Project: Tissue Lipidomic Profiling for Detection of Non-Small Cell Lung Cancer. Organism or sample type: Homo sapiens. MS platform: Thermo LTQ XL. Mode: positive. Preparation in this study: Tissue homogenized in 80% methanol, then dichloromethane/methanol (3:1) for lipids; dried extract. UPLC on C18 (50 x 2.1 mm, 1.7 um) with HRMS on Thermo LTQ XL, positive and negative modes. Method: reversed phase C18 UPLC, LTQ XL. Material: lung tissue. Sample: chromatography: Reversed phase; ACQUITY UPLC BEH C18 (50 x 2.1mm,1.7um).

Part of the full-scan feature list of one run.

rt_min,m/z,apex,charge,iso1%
9.84,780.6313,2.0e5,-,-
9.84,186.1849,1.7e5,-,-
9.87,718.6259,9.8e5,-,-
9.87,872.6507,5.6e5,1,73
9.87,767.5381,2.9e5,-,-
9.87,844.4756,2.9e5,-,-
9.87,810.6779,2.0e5,-,-
9.87,256.2632,1.5e5,-,-
9.90,744.6215,1.4e6,-,-
9.90,552.5340,1.3e6,1,43
9.90,891.6775,7.0e5,1,53
9.90,791.6199,5.0e5,-,-
9.90,791.4836,4.9e5,-,-
9.90,774.6726,4.1e5,-,-
9.90,589.5653,3.1e5,-,-
9.90,606.5259,2.8e5,-,-
9.93,534.5235,5.4e5,-,-
9.93,535.5275,3.1e5,-,-
9.93,102.1393,2.0e5,-,-
9.93,627.5087,2.0e5,-,-
9.93,102.1001,1.4e5,-,-
9.95,802.5730,7.1e5,1,48
9.95,735.6377,5.0e5,-,-
9.95,235.1689,3.3e5,-,-
9.95,915.6631,2.4e5,-,-
9.95,159.9690,2.3e5,-,-
9.95,512.3124,2.1e5,-,-
9.98,579.5334,1.8e6,1,44
9.98,785.6508,1.7e6,-,-
9.98,835.6646,1.4e6,1,39
9.98,715.5454,8.8e5,-,-
9.98,631.5647,7.5e5,-,-
9.98,197.6378,3.4e5,-,-
9.98,909.6221,3.2e5,-,-
9.98,891.5954,2.8e5,-,-
9.98,717.5894,2.4e5,-,-
9.98,612.5421,1.8e5,-,-
10.01,310.3100,2.7e5,-,-
10.01,184.0660,2.1e5,-,-
10.01,776.6326,2.0e5,-,-
10.04,812.7154,4.4e5,-,-
10.04,889.5774,1.5e5,-,-
10.06,714.5427,2.0e6,-,-
10.06,752.6273,6.3e5,-,-
10.06,914.6598,5.1e5,-,-
10.06,605.5239,4.0e5,-,-
10.06,734.4806,3.8e5,-,-
10.06,203.1519,2.7e5,-,-
10.06,892.6004,2.4e5,-,-
10.06,642.5439,2.1e5,-,-
10.06,203.4028,1.9e5,-,-
10.06,172.0968,1.7e5,-,-
10.09,831.6844,1.0e6,-,-
10.09,908.6186,4.5e5,-,-
10.09,777.6430,4.5e5,1,79
10.09,853.6757,4.4e5,-,-
10.09,767.5382,2.9e5,-,-
10.09,124.0393,2.0e5,-,-
10.12,804.5726,1.5e6,-,-
10.12,914.6097,5.0e5,1,69
10.12,744.0393,3.3e5,-,-
10.12,186.1368,2.4e5,-,-
10.12,851.6326,2.1e5,-,-
10.15,102.1166,2.6e5,-,-
10.15,117.1391,1.6e5,-,-
10.17,803.6610,1.1e6,1,60
10.17,744.4966,3.5e5,-,-
10.20,805.5756,8.6e5,1,34
10.20,850.6287,3.3e5,-,-
10.20,762.5305,2.4e5,-,-
10.20,186.1849,1.4e5,-,-
10.23,720.6407,8.1e5,-,-
10.23,721.5256,5.4e5,-,-
10.23,599.5016,3.1e5,-,-
10.23,180.1457,2.9e5,-,-
10.23,832.6884,2.3e5,-,-
10.23,180.3965,1.6e5,-,-
10.23,210.0840,1.4e5,-,-
10.26,771.6363,1.6e6,-,-
10.26,523.4715,3.8e5,-,-
10.26,744.0732,2.3e5,-,-
10.26,659.4056,1.7e5,-,-
10.26,195.1224,1.5e5,-,-
10.26,399.3462,1.5e5,-,-
10.28,846.6356,9.1e5,1,73
10.28,632.5681,3.9e5,-,-
10.28,186.6495,3.9e5,-,-
10.28,746.7135,3.1e5,-,-
10.28,784.6177,2.9e5,-,-
10.28,285.2418,2.8e5,-,-
10.28,772.5246,2.1e5,-,-
10.28,836.5461,2.1e5,-,-
10.28,730.5373,1.6e5,-,-
10.31,843.5912,9.3e5,1,25
10.31,786.5380,5.3e5,-,-
10.31,832.5802,2.9e5,-,-
10.31,184.0659,2.3e5,-,-
10.31,798.5420,2.3e5,-,-
10.31,283.2821,2.1e5,-,-
10.31,186.9004,2.1e5,-,-
10.31,383.3302,1.9e5,-,-
10.31,284.2944,1.6e5,-,-
10.34,746.6601,1.2e6,1,41
10.34,558.5083,1.0e6,1,49
10.34,799.5435,2.7e5,-,-
10.34,118.1227,1.4e5,-,-
10.37,886.6664,2.2e6,1,60
10.37,617.5132,9.4e5,1,40
10.37,810.6573,7.4e5,-,-
10.37,679.4305,5.2e5,-,-
10.37,819.6040,2.6e5,-,-
10.37,341.3040,1.9e5,-,-
10.37,622.5400,1.6e5,-,-
10.37,888.5637,1.6e5,-,-
10.37,125.9862,1.2e5,-,-
10.40,864.6451,2.8e6,1,59
10.40,625.5169,2.5e5,-,-
10.40,287.2365,2.2e5,-,-
10.40,172.1523,1.5e5,-,-
10.42,639.4947,5.5e5,1,62
10.42,655.4680,4.4e5,1,31
10.42,478.3887,1.9e5,-,-
10.42,485.4673,1.7e5,-,-
10.45,796.6960,4.5e5,-,-
10.45,666.5140,1.8e5,-,-
10.45,133.0793,1.7e5,-,-
10.48,851.6622,2.4e5,-,-
10.48,773.5692,1.6e5,-,-
10.48,199.1533,1.5e5,-,-
10.48,103.1120,1.2e5,-,-
10.51,775.6295,9.2e5,1,27
10.51,818.6057,3.4e5,-,-
10.51,567.4974,2.0e5,-,-
10.51,605.5224,1.9e5,-,-
10.51,605.4543,1.6e5,-,-
10.51,659.4065,1.2e5,-,-
10.53,524.5397,4.8e5,1,44
10.53,361.2732,3.8e5,-,-
10.53,888.6445,2.1e5,-,-
10.53,151.0963,1.6e5,-,-
10.53,682.4865,1.6e5,-,-
10.53,192.0734,1.4e5,-,-
10.56,826.6258,1.1e6,1,25
10.56,549.4868,5.8e5,1,58
10.56,643.5286,5.0e5,1,47
10.56,471.4519,1.8e5,-,-
10.59,808.6194,7.0e5,-,-
10.59,311.2574,3.7e5,-,-
10.59,190.0497,2.9e5,-,-
10.59,197.1646,1.7e5,-,-
10.59,652.4977,1.4e5,-,-
10.62,827.6635,1.8e6,1,62
10.62,480.3080,3.4e5,-,-
10.62,700.5713,1.6e5,-,-
10.64,686.5716,1.6e6,-,-
10.64,803.6254,3.5e5,-,-
10.64,126.0549,2.5e5,-,-
10.64,889.6469,2.1e5,-,-
10.64,213.1595,1.7e5,-,-
10.64,388.2535,1.6e5,-,-
10.64,210.0840,1.3e5,-,-
10.67,665.5099,3.4e5,-,-
10.70,676.5262,2.6e6,1,42
10.70,681.4841,4.1e5,-,-
10.70,688.5782,3.0e5,-,-
10.70,775.5691,2.6e5,-,-
10.70,142.0497,2.1e5,-,-
10.70,230.2474,1.7e5,-,-
10.70,447.3464,1.4e5,-,-
10.70,670.5602,1.3e5,-,-
10.73,118.0863,1.7e6,-,-
10.73,802.6204,1.2e6,-,-
10.73,369.3512,1.9e5,-,-
10.73,672.5548,1.7e5,-,-
10.76,313.2730,2.6e6,-,-
10.76,874.6671,6.1e5,-,-
10.76,860.6130,3.4e5,-,-
10.76,340.2588,1.7e5,-,-
10.76,345.0865,1.6e5,-,-
10.78,102.1245,1.2e6,-,-
10.78,550.5549,6.1e5,-,-
10.78,551.5579,3.9e5,-,-
10.78,753.4690,2.8e5,-,-
10.78,502.2924,2.7e5,-,-
10.78,802.6498,1.8e5,-,-
10.78,399.3460,1.7e5,-,-
10.78,633.4744,1.6e5,-,-
10.81,485.4671,2.8e5,-,-
10.81,158.1174,2.4e5,-,-
10.81,541.5374,1.9e5,-,-
10.84,774.5391,1.2e6,1,63
10.84,853.6771,1.1e6,1,64
10.84,702.6056,9.8e5,1,40
10.84,561.5233,7.8e5,1,50
10.84,702.5932,7.5e5,-,-
10.84,687.5740,6.8e5,-,-
10.84,188.1379,4.2e5,-,-
10.84,702.6237,3.4e5,-,-
10.84,1173.3820,2.2e5,-,-
10.84,188.3887,2.1e5,-,-
